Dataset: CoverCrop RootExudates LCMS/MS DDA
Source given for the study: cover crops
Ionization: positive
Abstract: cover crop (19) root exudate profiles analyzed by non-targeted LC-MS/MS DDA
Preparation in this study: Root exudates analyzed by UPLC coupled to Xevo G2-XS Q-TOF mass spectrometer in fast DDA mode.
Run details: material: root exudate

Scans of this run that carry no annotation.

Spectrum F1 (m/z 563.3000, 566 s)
very strong [above 70% of base peak]: 447.2396
strong [30-70%]: 523.3109 / 481.1049 / 430.1498 / 329.1803 / 278.0995 / 262.1375 / 202.0653 / 167.1060 / 152.1075

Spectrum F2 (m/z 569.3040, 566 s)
very strong [above 70% of base peak]: 569.3041
weak [below 10%]: 552.3165 / 533.3673 / 528.3047 / 524.2629 / 381.8793 / 369.2201 / 350.8763 / 327.1420 / 206.9087

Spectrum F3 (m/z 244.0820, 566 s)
very strong [above 70% of base peak]: 230.1041
strong [30-70%]: 228.0869 / 227.0804 / 202.0742 / 158.1183 / 157.0996 / 153.1156 / 120.0783 / 107.0901 / 105.0359

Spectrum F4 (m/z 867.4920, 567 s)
very strong [above 70% of base peak]: 867.4957
weak [below 10%]: 851.5526 / 823.3167 / 687.1318 / 667.9389 / 610.2344 / 607.6838 / 503.5323 / 433.2241 / 423.2589

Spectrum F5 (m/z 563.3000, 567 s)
very strong [above 70% of base peak]: 474.2567
strong [30-70%]: 546.3858 / 505.3061 / 481.0775 / 441.7987 / 410.1148 / 359.1423 / 263.1312 / 249.1074 / 171.1113

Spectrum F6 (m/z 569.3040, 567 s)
very strong [above 70% of base peak]: 569.2999
medium [10-30%]: 327.1383
weak [below 10%]: 552.4285 / 551.1150 / 523.2081 / 510.3974 / 484.3174 / 475.0437 / 471.3949 / 398.1877

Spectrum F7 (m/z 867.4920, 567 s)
very strong [above 70% of base peak]: 867.5043
weak [below 10%]: 860.4944 / 853.3403 / 850.5558 / 788.2726 / 751.8846 / 624.3061 / 584.2684 / 392.2545 / 211.1514

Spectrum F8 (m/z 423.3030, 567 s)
very strong [above 70% of base peak]: 89.0605
strong [30-70%]: 394.2061 / 133.0870
medium [10-30%]: 395.2138 / 394.2251 / 216.1212 / 216.1092
weak [below 10%]: 367.1968 / 367.1800 / 85.1046

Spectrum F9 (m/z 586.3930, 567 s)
very strong [above 70% of base peak]: 103.0398
strong [30-70%]: 235.1193 / 133.0866 / 103.0454
medium [10-30%]: 586.3955 / 429.2314 / 358.1483 / 295.1812 / 147.1100 / 89.0600

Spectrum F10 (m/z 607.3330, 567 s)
very strong [above 70% of base peak]: 567.2876 / 562.3745 / 544.2692 / 530.3620 / 420.2330 / 282.1610 / 211.1105 / 89.0617
strong [30-70%]: 420.2173 / 323.1689

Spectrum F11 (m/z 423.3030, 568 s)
very strong [above 70% of base peak]: 89.0593
strong [30-70%]: 133.0872
medium [10-30%]: 394.2187 / 216.1115 / 85.1022
weak [below 10%]: 395.2076 / 367.2043 / 367.1848 / 323.0900 / 134.0904

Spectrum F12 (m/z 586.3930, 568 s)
very strong [above 70% of base peak]: 133.0856 / 103.0416
strong [30-70%]: 133.0951 / 89.0630
medium [10-30%]: 429.2307 / 273.2417 / 235.1134 / 219.1354 / 177.1166 / 71.0849

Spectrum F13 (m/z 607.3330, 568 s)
very strong [above 70% of base peak]: 452.2368 / 429.2693 / 419.2346 / 391.2195
strong [30-70%]: 583.2559 / 434.2254 / 423.2842 / 406.1923 / 281.1443 / 245.0958

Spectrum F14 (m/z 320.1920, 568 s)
very strong [above 70% of base peak]: 201.0452 / 107.0837 / 105.0751
strong [30-70%]: 273.0691 / 262.1146 / 261.1523 / 234.1269 / 154.1265 / 136.9319 / 77.0475

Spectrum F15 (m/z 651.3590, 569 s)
very strong [above 70% of base peak]: 531.3474 / 210.1553
strong [30-70%]: 634.4879 / 633.3570 / 610.3384 / 606.1862 / 602.4361 / 337.1781 / 252.1541 / 223.1418

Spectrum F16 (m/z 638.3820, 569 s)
very strong [above 70% of base peak]: 327.1438
strong [30-70%]: 511.2890 / 361.2375
medium [10-30%]: 603.3137 / 598.3128 / 593.3684 / 553.2523 / 442.8452 / 324.7169 / 261.1433

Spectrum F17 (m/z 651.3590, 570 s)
very strong [above 70% of base peak]: 547.3130
strong [30-70%]: 563.8721 / 558.0542 / 337.1864 / 330.1632
medium [10-30%]: 622.9388 / 602.2943 / 534.3871 / 363.2188 / 345.2401

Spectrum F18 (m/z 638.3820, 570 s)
very strong [above 70% of base peak]: 592.4048 / 580.3743 / 526.6354 / 506.2326 / 387.1841
strong [30-70%]: 621.5026 / 597.2310 / 383.1866 / 343.1275 / 97.0625

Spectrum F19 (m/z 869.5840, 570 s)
very strong [above 70% of base peak]: 869.5785
weak [below 10%]: 853.3627 / 835.7480 / 823.3876 / 645.3690 / 551.2133 / 540.3597 / 448.7461 / 267.1753 / 161.1296

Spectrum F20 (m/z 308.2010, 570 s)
very strong [above 70% of base peak]: 292.1249
strong [30-70%]: 277.1156 / 276.0949 / 276.0756 / 235.0714 / 234.1405 / 185.8923 / 119.0884 / 103.0599
medium [10-30%]: 291.1396

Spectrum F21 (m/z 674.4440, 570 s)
very strong [above 70% of base peak]: 103.0400
strong [30-70%]: 664.3926 / 517.2781 / 147.0692 / 133.0892 / 89.0626
medium [10-30%]: 295.1940 / 279.1558 / 191.0899 / 177.1110

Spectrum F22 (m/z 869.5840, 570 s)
very strong [above 70% of base peak]: 869.5767
medium [10-30%]: 756.9429
weak [below 10%]: 852.4340 / 829.2133 / 800.6732 / 660.2186 / 556.2722 / 498.2943 / 429.3112 / 265.1060

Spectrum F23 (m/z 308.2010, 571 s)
very strong [above 70% of base peak]: 292.1281
strong [30-70%]: 291.0987 / 276.0936 / 261.0776 / 147.0815
medium [10-30%]: 292.1434 / 277.1007 / 258.2367 / 221.1467 / 83.0520

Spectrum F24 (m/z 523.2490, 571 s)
very strong [above 70% of base peak]: 488.3582 / 247.1439 / 124.9586
strong [30-70%]: 479.2863 / 446.3684 / 389.2849 / 231.1198 / 228.2412 / 189.0196 / 100.1131

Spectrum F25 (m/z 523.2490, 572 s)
very strong [above 70% of base peak]: 340.3359
strong [30-70%]: 496.3042 / 465.2438 / 355.1280 / 305.1530 / 284.2146 / 237.1467 / 217.1150 / 173.1350 / 86.0633

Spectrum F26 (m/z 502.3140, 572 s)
very strong [above 70% of base peak]: 103.0400
strong [30-70%]: 373.1828 / 277.2182 / 241.1420 / 233.1917 / 221.1219 / 179.1075 / 165.0908 / 131.0716 / 121.0632

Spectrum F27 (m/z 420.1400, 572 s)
very strong [above 70% of base peak]: 382.1948
strong [30-70%]: 328.1491
weak [below 10%]: 393.1706 / 380.2158 / 272.0788 / 229.1187 / 228.2347 / 188.1597 / 187.1550 / 142.9752

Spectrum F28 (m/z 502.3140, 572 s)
very strong [above 70% of base peak]: 103.0395
strong [30-70%]: 373.1861 / 277.2164 / 241.1441 / 165.0941 / 131.0687
medium [10-30%]: 233.1970 / 179.1094 / 133.0866 / 87.0445

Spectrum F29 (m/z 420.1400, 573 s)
very strong [above 70% of base peak]: 382.1871
strong [30-70%]: 382.2047 / 328.1411
medium [10-30%]: 384.1951 / 381.1996 / 329.1477 / 328.1581 / 271.0800 / 196.1821 / 185.0805

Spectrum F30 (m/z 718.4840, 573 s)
very strong [above 70% of base peak]: 718.4822 / 103.0416
strong [30-70%]: 561.3157
medium [10-30%]: 279.1453 / 221.1402 / 191.0904 / 177.1122 / 147.0670 / 133.0897 / 133.0827

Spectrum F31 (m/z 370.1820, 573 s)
very strong [above 70% of base peak]: 107.0925
strong [30-70%]: 356.2268 / 325.3285 / 268.1402 / 255.0307 / 232.0733 / 215.0914 / 205.0864 / 182.1058 / 175.1565

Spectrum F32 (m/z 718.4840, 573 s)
very strong [above 70% of base peak]: 718.4929
strong [30-70%]: 235.1175 / 133.0867 / 103.0394
medium [10-30%]: 561.3123 / 207.1225 / 177.1189 / 147.0642 / 141.1679 / 89.0602

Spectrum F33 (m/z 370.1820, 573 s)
very strong [above 70% of base peak]: 225.0943
strong [30-70%]: 271.1396 / 270.1924 / 236.1698 / 209.1160 / 149.1020 / 121.0996 / 107.0562 / 93.0670 / 81.0735

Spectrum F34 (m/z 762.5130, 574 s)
very strong [above 70% of base peak]: 762.5243
medium [10-30%]: 235.1185 / 133.0869 / 103.0413
weak [below 10%]: 605.3424 / 309.1953 / 279.1459 / 273.2440 / 177.1109 / 147.0655

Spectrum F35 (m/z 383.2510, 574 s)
very strong [above 70% of base peak]: 121.0658
medium [10-30%]: 368.1469 / 343.2214 / 284.1430 / 233.1943 / 165.0965 / 133.0837 / 93.0714 / 89.0604
weak [below 10%]: 128.0598

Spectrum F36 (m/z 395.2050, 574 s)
very strong [above 70% of base peak]: 129.0204
medium [10-30%]: 378.3235 / 325.1664 / 255.2162 / 220.0893 / 157.0146 / 139.1184 / 137.0646 / 111.0046 / 85.1068

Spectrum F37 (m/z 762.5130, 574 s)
very strong [above 70% of base peak]: 762.5209
strong [30-70%]: 103.0407
medium [10-30%]: 235.1152
weak [below 10%]: 745.5048 / 605.3395 / 207.1238 / 191.0970 / 141.1681 / 133.0866 / 89.0595

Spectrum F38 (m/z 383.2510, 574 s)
very strong [above 70% of base peak]: 121.0655
strong [30-70%]: 165.0949 / 133.0878
medium [10-30%]: 383.2453 / 343.2179 / 233.1854 / 209.1196 / 122.0703 / 121.0749 / 89.0605

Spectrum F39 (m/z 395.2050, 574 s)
very strong [above 70% of base peak]: 129.0155
strong [30-70%]: 196.1840 / 125.0865 / 100.1171
medium [10-30%]: 395.2006 / 291.1357 / 264.2087 / 225.1074 / 131.0863 / 89.0609

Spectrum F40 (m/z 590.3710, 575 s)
very strong [above 70% of base peak]: 277.2178 / 103.0400
strong [30-70%]: 461.2443 / 233.1931 / 175.0982 / 133.0891 / 131.0741
medium [10-30%]: 329.1996 / 209.1153 / 87.0469

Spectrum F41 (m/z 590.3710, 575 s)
very strong [above 70% of base peak]: 277.2176 / 103.0394
strong [30-70%]: 175.0977 / 131.0721 / 87.0456
medium [10-30%]: 461.2358 / 329.2013 / 165.0921 / 147.0655 / 133.0863

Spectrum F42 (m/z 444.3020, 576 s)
very strong [above 70% of base peak]: 165.0923 / 121.0680
strong [30-70%]: 315.1810 / 277.2165 / 233.1939 / 209.1172 / 133.0853 / 121.0617 / 89.0586
medium [10-30%]: 333.1355

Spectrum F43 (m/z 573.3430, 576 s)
very strong [above 70% of base peak]: 103.0404
strong [30-70%]: 277.2141 / 233.1949 / 175.0967 / 165.0930 / 147.0711 / 103.0459 / 87.0438
medium [10-30%]: 234.1938 / 131.0690

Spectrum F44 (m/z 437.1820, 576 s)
very strong [above 70% of base peak]: 291.1768
strong [30-70%]: 419.3078 / 396.2456 / 348.2558 / 320.2708 / 227.9204 / 213.1213 / 173.0776 / 147.0676 / 103.0387

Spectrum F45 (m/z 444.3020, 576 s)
very strong [above 70% of base peak]: 165.0922 / 121.0650
strong [30-70%]: 315.1838 / 277.2184 / 233.1925 / 133.0865 / 89.0608
medium [10-30%]: 233.1825 / 209.1163
weak [below 10%]: 147.0821

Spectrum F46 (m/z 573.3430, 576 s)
very strong [above 70% of base peak]: 103.0404
strong [30-70%]: 277.2168 / 233.1873 / 87.0493
medium [10-30%]: 278.2264 / 209.1194 / 165.1047 / 133.0819 / 131.0753 / 121.0671

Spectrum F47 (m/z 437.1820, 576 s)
very strong [above 70% of base peak]: 340.3673 / 145.1001 / 144.0850 / 129.0745 / 86.0995
strong [30-70%]: 405.2692 / 392.0793 / 305.1600 / 268.1311 / 100.1163

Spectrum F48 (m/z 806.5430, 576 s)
very strong [above 70% of base peak]: 806.5471
medium [10-30%]: 177.1173 / 103.0393
weak [below 10%]: 790.5142 / 789.5116 / 493.3771 / 267.1671 / 265.1663 / 133.0914 / 85.1004

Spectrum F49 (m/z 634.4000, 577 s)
very strong [above 70% of base peak]: 277.2167 / 103.0394
strong [30-70%]: 235.1211 / 175.0981
medium [10-30%]: 617.3942 / 321.2422 / 165.0925 / 147.0640 / 131.0728 / 87.0440

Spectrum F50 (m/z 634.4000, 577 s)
very strong [above 70% of base peak]: 277.2174 / 103.0391
strong [30-70%]: 147.0667 / 131.0717
medium [10-30%]: 505.2624 / 209.1199 / 175.0952 / 165.0943 / 133.0871 / 87.0444

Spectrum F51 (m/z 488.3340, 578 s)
very strong [above 70% of base peak]: 277.2182 / 165.0920 / 133.0854
strong [30-70%]: 359.2067 / 233.1918 / 209.1176 / 121.0659 / 89.0602
medium [10-30%]: 147.0818 / 133.0922

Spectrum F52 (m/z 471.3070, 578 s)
very strong [above 70% of base peak]: 277.2181 / 165.0945 / 121.0653 / 89.0619
strong [30-70%]: 233.1902 / 147.0810 / 133.0903 / 133.0821
medium [10-30%]: 209.1185 / 177.1153

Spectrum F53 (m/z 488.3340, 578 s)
very strong [above 70% of base peak]: 277.2164 / 165.0916 / 133.0861 / 121.0656
strong [30-70%]: 359.2057 / 233.1909 / 209.1176 / 89.0602
medium [10-30%]: 278.2212 / 147.0795

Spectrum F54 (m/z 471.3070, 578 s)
very strong [above 70% of base peak]: 233.1916 / 121.0662
strong [30-70%]: 277.2181 / 165.0948 / 133.0868 / 89.0601
medium [10-30%]: 234.1978 / 209.1203 / 165.0870 / 147.0841

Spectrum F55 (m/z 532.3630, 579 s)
very strong [above 70% of base peak]: 277.2168 / 133.0857
strong [30-70%]: 403.2335 / 233.1895 / 209.1183 / 165.0909 / 121.0661 / 89.0598
medium [10-30%]: 515.3607 / 177.1112

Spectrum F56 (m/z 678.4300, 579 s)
very strong [above 70% of base peak]: 277.2169 / 103.0395
strong [30-70%]: 175.0989 / 133.0871
medium [10-30%]: 661.4220 / 321.2424 / 279.1472 / 147.0662 / 131.0699 / 87.0447

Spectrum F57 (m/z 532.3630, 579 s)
very strong [above 70% of base peak]: 277.2168 / 133.0864
strong [30-70%]: 403.2327 / 233.1913 / 165.0906 / 89.0599
medium [10-30%]: 515.3591 / 209.1184 / 177.1126 / 121.0652

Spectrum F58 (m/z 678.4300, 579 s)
very strong [above 70% of base peak]: 277.2160 / 103.0384
strong [30-70%]: 661.4189 / 277.2253 / 235.1164 / 175.0961 / 147.0689 / 131.0734 / 103.0440
medium [10-30%]: 191.0913

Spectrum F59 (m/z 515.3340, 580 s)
very strong [above 70% of base peak]: 277.2171 / 233.1901 / 133.0864 / 121.0657 / 89.0607
strong [30-70%]: 165.0915
medium [10-30%]: 278.2193 / 209.1156 / 177.1114 / 147.0815

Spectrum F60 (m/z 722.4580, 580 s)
very strong [above 70% of base peak]: 722.4686
medium [10-30%]: 705.4468 / 277.2151 / 103.0400
weak [below 10%]: 323.1767 / 321.2444 / 277.2276 / 235.1204 / 175.1004 / 131.0701

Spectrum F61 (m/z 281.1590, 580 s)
very strong [above 70% of base peak]: 253.1955
medium [10-30%]: 254.2069 / 254.1956 / 159.0791 / 131.0860
weak [below 10%]: 183.1206 / 169.0997 / 168.0970 / 157.1079 / 145.1067

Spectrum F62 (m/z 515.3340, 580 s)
very strong [above 70% of base peak]: 277.2167 / 133.0866 / 121.0661
strong [30-70%]: 233.1915 / 165.0909 / 89.0599
medium [10-30%]: 278.2223 / 209.1209 / 177.1128 / 147.0802

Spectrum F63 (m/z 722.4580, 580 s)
very strong [above 70% of base peak]: 722.4664
medium [10-30%]: 705.4490 / 277.2177 / 103.0384
weak [below 10%]: 706.4564 / 321.2488 / 235.1181 / 147.0677 / 133.0857 / 131.0717

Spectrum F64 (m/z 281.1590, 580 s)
very strong [above 70% of base peak]: 253.1968
medium [10-30%]: 159.0822 / 131.0850
weak [below 10%]: 264.1811 / 254.2076 / 254.1952 / 210.1294 / 185.1216 / 169.1022 / 157.1083

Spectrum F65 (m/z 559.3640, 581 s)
very strong [above 70% of base peak]: 277.2163 / 133.0868
strong [30-70%]: 233.1911 / 165.0914 / 121.0666 / 89.0605
medium [10-30%]: 177.1116 / 147.0820
weak [below 10%]: 234.1928 / 209.1168

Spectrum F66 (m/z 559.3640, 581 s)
very strong [above 70% of base peak]: 277.2173 / 133.0867
strong [30-70%]: 233.1909 / 165.0923 / 121.0655 / 89.0607
medium [10-30%]: 278.2206 / 209.1175 / 177.1125 / 147.0814

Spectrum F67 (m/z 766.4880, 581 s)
very strong [above 70% of base peak]: 766.4944
medium [10-30%]: 277.2195
weak [below 10%]: 749.4738 / 323.1834 / 321.2450 / 235.1203 / 191.0952 / 133.0898 / 131.0714 / 103.0376

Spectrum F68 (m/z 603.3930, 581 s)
very strong [above 70% of base peak]: 277.2162 / 133.0860
strong [30-70%]: 233.1914 / 89.0607
medium [10-30%]: 278.2299 / 278.2177 / 233.2010 / 177.1119 / 165.0932 / 121.0628

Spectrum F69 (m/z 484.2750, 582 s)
very strong [above 70% of base peak]: 133.0884 / 89.0607
strong [30-70%]: 357.1589 / 291.1935 / 124.0857 / 102.0716 / 102.0668 / 88.0578
medium [10-30%]: 223.0188 / 80.0550

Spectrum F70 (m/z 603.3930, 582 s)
very strong [above 70% of base peak]: 277.2157 / 133.0870
strong [30-70%]: 233.1893 / 165.0925 / 89.0600
medium [10-30%]: 278.2211 / 233.1990 / 177.1109 / 121.0656
weak [below 10%]: 209.1185

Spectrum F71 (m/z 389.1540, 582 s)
very strong [above 70% of base peak]: 188.9868
strong [30-70%]: 220.9934
medium [10-30%]: 317.0958 / 261.0319 / 221.9999 / 215.0241 / 189.9919 / 189.9808 / 179.9813
weak [below 10%]: 249.0277

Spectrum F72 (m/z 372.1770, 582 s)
very strong [above 70% of base peak]: 172.0101
strong [30-70%]: 204.0220
medium [10-30%]: 204.0150 / 200.0443 / 173.0110 / 163.0044 / 140.0029
weak [below 10%]: 293.0835 / 232.0506 / 149.0080

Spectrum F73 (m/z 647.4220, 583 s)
very strong [above 70% of base peak]: 277.2182 / 133.0872
strong [30-70%]: 233.1922 / 89.0595
medium [10-30%]: 278.2217 / 259.2039 / 177.1204 / 177.1114 / 165.0907
weak [below 10%]: 131.0733

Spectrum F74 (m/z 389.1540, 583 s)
very strong [above 70% of base peak]: 188.9863
strong [30-70%]: 220.9952
medium [10-30%]: 317.0929 / 303.0729 / 261.0264 / 215.0242 / 190.9892 / 189.9808 / 156.9775
weak [below 10%]: 361.0837

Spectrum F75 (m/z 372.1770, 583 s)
very strong [above 70% of base peak]: 172.0113
strong [30-70%]: 204.0206
medium [10-30%]: 281.1265 / 232.0502 / 140.0024
weak [below 10%]: 239.0466 / 221.0315 / 173.0118 / 151.0031 / 149.0068

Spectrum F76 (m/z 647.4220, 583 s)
very strong [above 70% of base peak]: 277.2174 / 133.0866
strong [30-70%]: 233.1915 / 89.0604
medium [10-30%]: 321.2461 / 278.2194 / 177.1129 / 165.0930 / 121.0669
weak [below 10%]: 147.0809

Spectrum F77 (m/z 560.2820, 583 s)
very strong [above 70% of base peak]: 352.1637 / 324.1322 / 296.1015
strong [30-70%]: 380.1943 / 352.6655 / 268.0699
medium [10-30%]: 380.6960 / 264.0934 / 240.0394 / 212.0084

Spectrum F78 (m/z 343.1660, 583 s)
very strong [above 70% of base peak]: 233.0710
strong [30-70%]: 321.1815 / 277.0997 / 240.1080 / 196.0845 / 189.0407 / 183.0847 / 174.0712 / 145.0206
medium [10-30%]: 189.0518

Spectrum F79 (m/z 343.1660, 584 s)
very strong [above 70% of base peak]: 233.0721
strong [30-70%]: 321.6870 / 321.1826 / 277.0982 / 240.1105 / 233.0606 / 189.0445 / 183.0778 / 174.0710
medium [10-30%]: 196.0860

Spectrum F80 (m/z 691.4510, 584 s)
very strong [above 70% of base peak]: 277.2165 / 133.0865
strong [30-70%]: 177.1125 / 89.0600
medium [10-30%]: 278.2199 / 233.1900 / 87.0451
weak [below 10%]: 321.2474 / 165.0907 / 147.0818

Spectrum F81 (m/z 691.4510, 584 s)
very strong [above 70% of base peak]: 277.2175 / 133.0865
strong [30-70%]: 89.0596
medium [10-30%]: 321.2451 / 278.2211 / 233.1897 / 177.1123 / 131.0712
weak [below 10%]: 175.0989 / 165.0912

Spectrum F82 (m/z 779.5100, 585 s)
very strong [above 70% of base peak]: 133.0859
strong [30-70%]: 277.2166 / 177.1124 / 89.0609
medium [10-30%]: 779.5002 / 321.2411 / 233.1894 / 221.1397 / 175.1042 / 131.0700

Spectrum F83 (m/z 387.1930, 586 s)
very strong [above 70% of base peak]: 365.7164
strong [30-70%]: 365.2066 / 233.0753
medium [10-30%]: 366.2286 / 365.2291 / 365.1537 / 277.1135 / 271.1276 / 249.1243 / 152.0603

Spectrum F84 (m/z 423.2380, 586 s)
very strong [above 70% of base peak]: 383.2055
weak [below 10%]: 327.1435 / 281.1390

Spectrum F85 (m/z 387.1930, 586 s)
very strong [above 70% of base peak]: 365.2051
strong [30-70%]: 365.7110 / 277.0972 / 233.0719 / 218.0973 / 174.0661
medium [10-30%]: 305.8924 / 271.1383 / 267.2087 / 210.0986

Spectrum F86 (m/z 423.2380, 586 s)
very strong [above 70% of base peak]: 383.2060
weak [below 10%]: 327.1448

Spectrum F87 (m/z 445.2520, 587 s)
very strong [above 70% of base peak]: 363.1735 / 121.0635
strong [30-70%]: 407.2003 / 357.2779 / 232.1287 / 207.1100 / 144.0786 / 141.0739 / 127.0439 / 119.0484

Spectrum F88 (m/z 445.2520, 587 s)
very strong [above 70% of base peak]: 261.1300 / 133.0837 / 121.0677 / 89.0649
strong [30-70%]: 445.2584 / 417.2138 / 407.2036 / 363.1683 / 170.0985 / 93.0739

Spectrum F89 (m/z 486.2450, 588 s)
very strong [above 70% of base peak]: 464.2566 / 456.7679
strong [30-70%]: 464.7506 / 457.7852 / 457.2722 / 448.2994 / 442.2631 / 442.2509 / 365.1438 / 327.0831

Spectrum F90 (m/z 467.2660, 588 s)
very strong [above 70% of base peak]: 451.2263
strong [30-70%]: 467.2644 / 434.7493 / 237.1809 / 121.0655 / 89.0602
medium [10-30%]: 434.2589 / 219.1212 / 177.1142 / 119.0927

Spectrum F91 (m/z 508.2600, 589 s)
very strong [above 70% of base peak]: 486.2704
strong [30-70%]: 477.2685 / 473.0498 / 467.3271 / 385.1174 / 133.0926 / 103.0573
medium [10-30%]: 468.2910 / 464.2463 / 121.0701

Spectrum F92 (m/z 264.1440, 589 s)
very strong [above 70% of base peak]: 221.1236 / 220.1161
strong [30-70%]: 249.1514 / 249.0628 / 235.1316 / 222.1266
medium [10-30%]: 249.0713 / 207.1054 / 207.0408 / 118.9275

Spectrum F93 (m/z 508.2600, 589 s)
very strong [above 70% of base peak]: 468.3209 / 447.3541 / 133.0880 / 124.0785
strong [30-70%]: 486.7438 / 442.2248 / 411.2451 / 385.1244 / 381.1251 / 147.0815

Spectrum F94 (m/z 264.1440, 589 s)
very strong [above 70% of base peak]: 221.1205
strong [30-70%]: 249.0606 / 235.1312 / 222.1296 / 207.0409 / 207.0299 / 121.1057
medium [10-30%]: 249.1547 / 208.1109 / 149.0254

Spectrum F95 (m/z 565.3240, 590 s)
very strong [above 70% of base peak]: 259.1163
medium [10-30%]: 453.2262
weak [below 10%]: 260.1245

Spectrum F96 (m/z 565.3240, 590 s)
very strong [above 70% of base peak]: 259.1168
weak [below 10%]: 453.2241 / 260.1195

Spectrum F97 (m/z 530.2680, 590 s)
very strong [above 70% of base peak]: 527.8948 / 489.3289 / 367.1429
strong [30-70%]: 512.3318 / 483.2461 / 448.3072 / 340.0937 / 331.1649 / 251.1756 / 177.1080

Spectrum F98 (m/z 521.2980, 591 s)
very strong [above 70% of base peak]: 215.0900
medium [10-30%]: 409.1992
weak [below 10%]: 297.0684 / 216.0932

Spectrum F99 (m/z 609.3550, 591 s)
very strong [above 70% of base peak]: 303.1416
medium [10-30%]: 304.1516 / 303.1562
weak [below 10%]: 497.2529 / 469.3523

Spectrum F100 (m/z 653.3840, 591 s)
very strong [above 70% of base peak]: 347.1771 / 347.1634
medium [10-30%]: 348.1722
weak [below 10%]: 647.6686 / 541.2806 / 468.4315 / 453.3267 / 447.1281 / 348.1893 / 343.1584

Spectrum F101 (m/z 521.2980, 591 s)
very strong [above 70% of base peak]: 215.0903
weak [below 10%]: 409.1958 / 297.0697 / 216.0974

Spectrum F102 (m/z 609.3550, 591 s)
very strong [above 70% of base peak]: 303.1429
weak [below 10%]: 497.2552 / 304.1480

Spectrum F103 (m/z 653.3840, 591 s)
very strong [above 70% of base peak]: 347.1675
weak [below 10%]: 541.2904 / 348.1745

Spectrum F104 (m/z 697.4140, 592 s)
very strong [above 70% of base peak]: 391.1952
weak [below 10%]: 585.2979

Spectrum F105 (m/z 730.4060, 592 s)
very strong [above 70% of base peak]: 730.4139 / 105.0682 / 103.0421
strong [30-70%]: 610.3436 / 373.2205 / 177.1121 / 175.0987
medium [10-30%]: 609.3271 / 269.1493 / 251.1445

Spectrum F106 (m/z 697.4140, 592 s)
very strong [above 70% of base peak]: 391.1942
weak [below 10%]: 392.2073 / 392.1914

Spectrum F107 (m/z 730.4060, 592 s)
very strong [above 70% of base peak]: 609.3258 / 175.1009 / 103.0399
strong [30-70%]: 323.1763 / 269.1584 / 219.1261 / 191.0936 / 177.1091 / 131.0675 / 105.0714

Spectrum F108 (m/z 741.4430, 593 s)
very strong [above 70% of base peak]: 741.4515
medium [10-30%]: 435.2204
weak [below 10%]: 629.3519 / 436.2251

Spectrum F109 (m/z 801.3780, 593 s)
very strong [above 70% of base peak]: 801.3834
weak [below 10%]: 637.7865 / 373.2305 / 355.2310 / 302.1121 / 269.1652 / 251.1549 / 191.1149 / 131.0728 / 103.0437

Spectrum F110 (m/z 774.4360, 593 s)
very strong [above 70% of base peak]: 774.4437
strong [30-70%]: 373.2178 / 103.0440
medium [10-30%]: 653.3537 / 549.3098 / 269.1546 / 175.0999 / 133.0885 / 105.0695 / 103.0368

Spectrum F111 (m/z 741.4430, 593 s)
very strong [above 70% of base peak]: 741.4529
medium [10-30%]: 435.2203
weak [below 10%]: 630.3692 / 492.2782 / 436.2345 / 436.2202

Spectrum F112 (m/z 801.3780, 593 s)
very strong [above 70% of base peak]: 801.3824
weak [below 10%]: 594.5372 / 569.1809 / 537.3580 / 445.1139 / 403.1349 / 191.0368 / 175.1163 / 103.0389 / 103.0339

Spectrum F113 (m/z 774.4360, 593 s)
very strong [above 70% of base peak]: 774.4428
strong [30-70%]: 103.0401
medium [10-30%]: 653.3696 / 653.3484 / 373.2231 / 269.1568 / 225.1268
weak [below 10%]: 757.4000 / 323.1783 / 251.1362

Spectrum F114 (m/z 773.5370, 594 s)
very strong [above 70% of base peak]: 117.0909
strong [30-70%]: 233.1836 / 233.1734 / 175.1406 / 175.1297
medium [10-30%]: 724.4245 / 653.3732 / 212.1173 / 59.0491 / 59.0415

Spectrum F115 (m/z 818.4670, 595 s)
very strong [above 70% of base peak]: 818.4746
medium [10-30%]: 191.0981
weak [below 10%]: 802.4433 / 696.8306 / 373.2266 / 313.1743 / 295.1700 / 279.1430 / 225.1296 / 103.0380

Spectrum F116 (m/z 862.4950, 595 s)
very strong [above 70% of base peak]: 862.5020
medium [10-30%]: 845.4626
weak [below 10%]: 741.4269 / 373.2125 / 267.1430 / 251.1513 / 235.1219 / 225.1304 / 147.0616 / 131.0839

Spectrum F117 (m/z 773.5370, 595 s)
very strong [above 70% of base peak]: 175.1337 / 117.0912
medium [10-30%]: 577.2556 / 493.2732 / 349.2490 / 291.2215 / 234.1793 / 233.1778 / 117.0988 / 115.0771

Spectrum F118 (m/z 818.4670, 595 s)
very strong [above 70% of base peak]: 818.4759
medium [10-30%]: 801.4450 / 727.3511 / 626.0135 / 486.2682 / 373.2240 / 191.0881 / 134.0940 / 105.0717 / 103.0386
